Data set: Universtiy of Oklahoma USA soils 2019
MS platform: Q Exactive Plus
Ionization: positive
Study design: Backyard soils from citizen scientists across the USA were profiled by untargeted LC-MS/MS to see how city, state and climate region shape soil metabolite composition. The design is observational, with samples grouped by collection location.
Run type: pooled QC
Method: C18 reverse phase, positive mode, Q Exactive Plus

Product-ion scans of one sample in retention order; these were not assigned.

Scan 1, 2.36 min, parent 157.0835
++++ [> 60 %]:
56.965
++ [5–25 %]:
115.964; 97.992; 74.938; 116.002; 133.974; 157.085; 53.940
+ [≤ 5 %]:
126.955; 92.949; 84.960; 74.932; 72.081; 88.953; 69.070; 133.950; 70.942; 144.966; 125.054; 97.065

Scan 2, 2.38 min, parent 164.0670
++++ [> 60 %]:
141.025; 100.025
+++ [25–60 %]:
140.982; 84.960
++ [5–25 %]:
118.035; 117.966; 81.945; 82.014; 164.070; 140.030; 116.966; 139.982; 118.066
+ [≤ 5 %]:
123.040; 80.945; 99.956; 120.102; 139.030; 55.935; 86.955

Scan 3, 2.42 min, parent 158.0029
++++ [> 60 %]:
125.003; 97.008
+++ [25–60 %]:
106.992
++ [5–25 %]:
78.998
+ [≤ 5 %]:
148.019; 56.966; 130.008; 158.003; 84.960; 120.024

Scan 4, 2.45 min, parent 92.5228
++++ [> 60 %]:
60.958
++ [5–25 %]:
81.015; 90.020
+ [≤ 5 %]:
59.962; 56.966

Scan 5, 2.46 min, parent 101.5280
++++ [> 60 %]:
56.965
+++ [25–60 %]:
79.018
++ [5–25 %]:
70.013; 88.024

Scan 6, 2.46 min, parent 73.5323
++++ [> 60 %]:
56.050
+++ [25–60 %]:
57.034; 71.030
++ [5–25 %]:
62.430; 52.470; 53.060
+ [≤ 5 %]:
64.497; 65.356; 53.126

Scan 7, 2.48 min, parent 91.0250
++++ [> 60 %]:
56.965
++ [5–25 %]:
79.018; 88.024
+ [≤ 5 %]:
70.013

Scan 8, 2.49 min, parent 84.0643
++++ [> 60 %]:
56.050
++ [5–25 %]:
60.958; 72.028
+ [≤ 5 %]:
81.034

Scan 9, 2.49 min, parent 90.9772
++++ [> 60 %]:
56.965
++ [5–25 %]:
79.018; 88.024
+ [≤ 5 %]:
70.013; 77.013

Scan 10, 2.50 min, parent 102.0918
++++ [> 60 %]:
56.966
+++ [25–60 %]:
79.018
++ [5–25 %]:
88.024; 70.013

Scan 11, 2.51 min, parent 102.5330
++++ [> 60 %]:
56.965
+++ [25–60 %]:
79.018
++ [5–25 %]:
88.024; 70.013

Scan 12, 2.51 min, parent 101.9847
++++ [> 60 %]:
56.966
+++ [25–60 %]:
79.018
++ [5–25 %]:
88.024; 70.013

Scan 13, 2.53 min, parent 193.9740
++++ [> 60 %]:
135.044
+++ [25–60 %]:
58.066
++ [5–25 %]:
107.049

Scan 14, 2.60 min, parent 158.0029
++++ [> 60 %]:
125.003; 97.008
+++ [25–60 %]:
106.992
++ [5–25 %]:
78.998; 148.018; 130.008
+ [≤ 5 %]:
56.965; 120.024; 158.003; 84.960

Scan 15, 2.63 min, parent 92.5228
++++ [> 60 %]:
60.958
++ [5–25 %]:
81.015; 90.020
+ [≤ 5 %]:
62.930; 59.941; 59.962

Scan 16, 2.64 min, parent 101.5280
++++ [> 60 %]:
56.965
+++ [25–60 %]:
79.018
++ [5–25 %]:
70.013; 88.023

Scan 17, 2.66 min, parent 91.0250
++++ [> 60 %]:
56.965
++ [5–25 %]:
79.018; 88.023
+ [≤ 5 %]:
70.013

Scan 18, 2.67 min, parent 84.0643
++++ [> 60 %]:
56.050
++ [5–25 %]:
60.958; 72.028
+ [≤ 5 %]:
67.055; 55.055

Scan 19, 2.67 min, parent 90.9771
++++ [> 60 %]:
56.965
++ [5–25 %]:
79.018; 88.023
+ [≤ 5 %]:
70.013; 77.013

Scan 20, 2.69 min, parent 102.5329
++++ [> 60 %]:
56.965
+++ [25–60 %]:
79.018
++ [5–25 %]:
88.023; 70.013

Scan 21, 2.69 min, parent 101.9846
++++ [> 60 %]:
56.965
+++ [25–60 %]:
79.018; 88.024
++ [5–25 %]:
70.013

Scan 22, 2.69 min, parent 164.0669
++++ [> 60 %]:
100.025; 141.025
+++ [25–60 %]:
140.982; 118.035
++ [5–25 %]:
82.014; 117.966; 116.966; 84.960; 123.040; 139.982
+ [≤ 5 %]:
140.030; 139.029; 118.065; 164.070; 120.102; 80.946; 56.966; 81.946; 105.034; 91.055; 152.056

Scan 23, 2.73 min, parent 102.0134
++++ [> 60 %]:
56.965
+++ [25–60 %]:
79.018
++ [5–25 %]:
88.024; 70.013

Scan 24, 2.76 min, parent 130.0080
++++ [> 60 %]:
97.008
+++ [25–60 %]:
120.024; 88.953
++ [5–25 %]:
78.997; 84.045
+ [≤ 5 %]:
74.024; 106.963; 60.987; 130.008; 102.013; 84.081; 60.958

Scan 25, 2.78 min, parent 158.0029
++++ [> 60 %]:
125.003; 97.008
+++ [25–60 %]:
106.992
++ [5–25 %]:
78.998; 148.018
+ [≤ 5 %]:
130.008; 120.024; 56.966; 158.003

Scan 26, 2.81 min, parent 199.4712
++++ [> 60 %]:
176.980
++ [5–25 %]:
194.991; 128.951; 125.003; 181.986; 174.985; 55.935
+ [≤ 5 %]:
146.961; 158.972; 175.984; 106.992; 135.945; 158.003; 97.008; 158.961; 84.960

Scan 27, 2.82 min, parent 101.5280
++++ [> 60 %]:
56.965
+++ [25–60 %]:
79.018
++ [5–25 %]:
70.013; 88.024

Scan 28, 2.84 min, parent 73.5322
++++ [> 60 %]:
56.050
+++ [25–60 %]:
57.034; 71.030
++ [5–25 %]:
68.881

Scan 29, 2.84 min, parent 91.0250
++++ [> 60 %]:
56.965
++ [5–25 %]:
67.511; 79.018; 88.024; 58.505
+ [≤ 5 %]:
76.516; 53.252; 83.412; 50.117

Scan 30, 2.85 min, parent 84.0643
++++ [> 60 %]:
56.050
++ [5–25 %]:
60.958
+ [≤ 5 %]:
67.055

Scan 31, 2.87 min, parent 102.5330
++++ [> 60 %]:
56.965
+++ [25–60 %]:
79.018
++ [5–25 %]:
88.024; 70.013

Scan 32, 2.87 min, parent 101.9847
++++ [> 60 %]:
56.965
+++ [25–60 %]:
79.018
++ [5–25 %]:
88.024; 70.013

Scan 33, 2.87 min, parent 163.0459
++++ [> 60 %]:
139.982; 140.030
+++ [25–60 %]:
116.966; 163.046; 80.946
++ [5–25 %]:
84.960; 98.956; 122.019; 138.034
+ [≤ 5 %]:
105.034; 56.966

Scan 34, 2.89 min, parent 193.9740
++++ [> 60 %]:
135.044
++ [5–25 %]:
58.066; 107.049

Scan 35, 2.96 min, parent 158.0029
++++ [> 60 %]:
125.003; 97.008
+++ [25–60 %]:
106.992
++ [5–25 %]:
78.998; 148.018; 130.008
+ [≤ 5 %]:
120.024; 56.966; 158.003

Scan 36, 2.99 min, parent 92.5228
++++ [> 60 %]:
60.958
++ [5–25 %]:
81.015
+ [≤ 5 %]:
75.095; 58.057

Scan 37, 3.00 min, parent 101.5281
++++ [> 60 %]:
56.965
+++ [25–60 %]:
79.018
++ [5–25 %]:
70.013; 88.024

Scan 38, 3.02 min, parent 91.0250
++++ [> 60 %]:
56.965
++ [5–25 %]:
79.018; 70.013
+ [≤ 5 %]:
50.915; 64.982; 54.934

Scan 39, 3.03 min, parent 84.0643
++++ [> 60 %]:
56.050
+ [≤ 5 %]:
60.958; 72.029; 67.055

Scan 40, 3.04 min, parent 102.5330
++++ [> 60 %]:
56.966
+++ [25–60 %]:
79.018
++ [5–25 %]:
88.024; 70.013
